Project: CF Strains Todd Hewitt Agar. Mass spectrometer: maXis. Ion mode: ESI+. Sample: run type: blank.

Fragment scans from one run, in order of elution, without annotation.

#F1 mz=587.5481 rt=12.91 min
| m/z | rel. int. |
|---|---|
| 587.550 | 100 |
| 226.954 | 21 |
| 176.062 | 20 |
| 90.978 | 16 |
| 366.971 | 15 |
| 470.446 | 14 |
| 314.947 | 14 |
| 162.047 | 14 |
| 564.981 | 13 |
| 158.961 | 13 |
| 159.963 | 12 |
| 241.040 | 12 |
| 177.014 | 12 |
| 199.127 | 12 |
| 506.659 | 11 |
| 294.995 | 11 |
| 541.394 | 11 |
| 545.366 | 11 |
| 573.085 | 11 |
| 268.994 | 11 |
| 176.084 | 11 |
| 344.208 | 11 |

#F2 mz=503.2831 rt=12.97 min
| m/z | rel. int. |
|---|---|
| 503.278 | 100 |
| 457.276 | 33 |
| 501.376 | 18 |
| 161.018 | 17 |
| 341.198 | 14 |
| 436.407 | 13 |
| 299.200 | 13 |
| 478.818 | 13 |
| 175.032 | 13 |
| 162.050 | 12 |
| 302.963 | 12 |
| 368.981 | 12 |
| 151.138 | 12 |
| 365.047 | 12 |
| 399.231 | 11 |
| 189.940 | 11 |
| 243.941 | 11 |
| 158.959 | 10 |
| 249.185 | 10 |
| 436.980 | 10 |
| 135.008 | 10 |
| 185.893 | 9 |

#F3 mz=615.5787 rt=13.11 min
| m/z | rel. int. |
|---|---|
| 615.581 | 100 |
| 216.919 | 14 |
| 158.963 | 14 |
| 226.954 | 13 |
| 338.998 | 12 |
| 381.297 | 12 |
| 176.066 | 10 |
| 445.003 | 10 |
| 252.964 | 9 |
| 392.236 | 9 |
| 573.368 | 9 |
| 260.950 | 9 |
| 163.053 | 8 |
| 324.910 | 8 |
| 255.894 | 8 |
| 336.944 | 8 |
| 342.981 | 8 |
| 269.872 | 8 |
| 291.248 | 8 |
| 308.811 | 8 |
| 312.035 | 8 |
| 569.583 | 8 |

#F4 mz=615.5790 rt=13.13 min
| m/z | rel. int. |
|---|---|
| 615.580 | 100 |
| 216.921 | 22 |
| 285.811 | 11 |
| 226.953 | 11 |
| 612.506 | 10 |
| 562.332 | 9 |
| 176.945 | 8 |
| 573.359 | 8 |
| 139.146 | 8 |
| 90.986 | 8 |
| 613.342 | 8 |
| 134.955 | 7 |
| 277.945 | 7 |
| 352.903 | 7 |
| 357.745 | 7 |
| 611.911 | 6 |
| 341.025 | 6 |
| 402.127 | 6 |
| 179.972 | 6 |
| 567.184 | 6 |
| 353.864 | 6 |
| 251.149 | 6 |

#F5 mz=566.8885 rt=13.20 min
| m/z | rel. int. |
|---|---|
| 158.963 | 100 |
| 226.950 | 88 |
| 90.977 | 23 |
| 294.149 | 9 |
| 309.334 | 9 |
| 302.952 | 8 |
| 54.995 | 7 |
| 294.942 | 7 |
| 420.935 | 7 |
| 298.903 | 7 |
| 312.320 | 7 |
| 362.926 | 7 |
| 102.091 | 7 |
| 440.869 | 7 |
| 184.888 | 6 |
| 333.116 | 6 |
| 299.295 | 6 |
| 283.303 | 6 |
| 200.958 | 6 |
| 226.987 | 6 |
| 176.852 | 6 |
| 441.299 | 6 |

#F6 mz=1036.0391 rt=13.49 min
| m/z | rel. int. |
|---|---|
| 943.991 | 100 |
| 115.035 | 36 |
| 526.497 | 21 |
| 945.001 | 18 |
| 534.022 | 16 |
| 531.480 | 16 |
| 893.927 | 15 |
| 609.425 | 15 |
| 168.143 | 14 |
| 527.008 | 13 |
| 819.622 | 13 |
| 863.604 | 13 |
| 868.606 | 13 |
| 944.188 | 13 |
| 258.057 | 12 |
| 413.257 | 12 |
| 850.283 | 12 |
| 922.004 | 12 |
| 115.083 | 12 |
| 215.916 | 11 |
| 411.118 | 11 |
| 299.041 | 11 |

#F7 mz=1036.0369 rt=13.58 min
| m/z | rel. int. |
|---|---|
| 943.991 | 100 |
| 115.036 | 37 |
| 944.984 | 18 |
| 526.508 | 16 |
| 830.127 | 10 |
| 648.835 | 8 |
| 529.832 | 8 |
| 811.560 | 8 |
| 815.870 | 8 |
| 921.998 | 8 |
| 526.999 | 7 |
| 621.928 | 6 |
| 402.099 | 6 |
| 593.115 | 6 |
| 788.418 | 6 |
| 823.571 | 6 |
| 895.229 | 6 |
| 943.072 | 6 |
| 801.433 | 6 |
| 165.061 | 6 |
| 419.919 | 6 |
| 599.221 | 5 |

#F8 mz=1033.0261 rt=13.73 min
| m/z | rel. int. |
|---|---|
| 943.995 | 100 |
| 944.993 | 27 |
| 115.035 | 22 |
| 526.501 | 13 |
| 527.005 | 12 |
| 572.531 | 10 |
| 589.885 | 7 |
| 944.155 | 7 |
| 406.909 | 7 |
| 924.231 | 6 |
| 955.149 | 6 |
| 535.509 | 6 |
| 945.993 | 5 |
| 944.233 | 5 |
| 839.449 | 5 |
| 844.548 | 5 |
| 67.897 | 5 |
| 114.111 | 5 |
| 782.897 | 5 |
| 946.684 | 5 |
| 804.401 | 5 |
| 748.492 | 5 |
